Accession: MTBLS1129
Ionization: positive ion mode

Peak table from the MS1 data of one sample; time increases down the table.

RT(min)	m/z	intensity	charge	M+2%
11.66	220.166	4.5e3	-	-
11.66	145.005	3.6e3	-	-
11.66	261.898	3.8e3	-	-
11.67	255.942	8.6e3	-	-
11.67	218.977	4.1e3	-	-
11.67	220.169	4.1e3	-	-
11.69	247.891	3.2e3	-	-
11.71	257.975	5.3e3	-	-
11.72	126.990	3.7e3	-	-
11.73	271.916	7.7e3	-	-
11.73	272.933	4.0e3	-	-
11.73	145.007	3.3e3	-	-
11.73	241.979	3.2e3	-	-
11.74	216.086	4.0e3	-	-
11.74	357.079	3.2e3	-	-
11.75	255.010	3.2e3	-	-
11.75	219.899	3.8e3	-	-
11.76	165.049	5.5e3	-	-
11.76	261.898	3.2e3	-	-
11.77	220.023	5.2e3	-	-
11.77	145.003	3.5e3	-	-
11.78	241.979	3.2e3	-	-
11.78	257.979	5.3e3	-	-
11.79	218.980	3.8e3	-	-
11.82	220.169	4.0e3	-	-
11.83	255.945	8.1e3	-	-
11.84	273.955	1.4e4	-	-
11.85	271.916	6.4e3	-	-
11.85	272.936	3.9e3	-	-
11.86	271.920	6.0e3	-	-
11.86	237.077	4.3e3	-	-
11.87	126.994	4.0e3	-	-
11.87	261.898	3.3e3	-	-
11.89	257.975	5.7e3	-	-
11.90	247.894	3.2e3	-	-
11.92	279.907	3.4e3	-	-
11.92	255.942	7.5e3	-	-
11.92	220.166	4.4e3	-	-
11.93	218.977	3.6e3	-	-
11.93	357.077	3.4e3	-	-
11.96	220.169	4.0e3	-	-
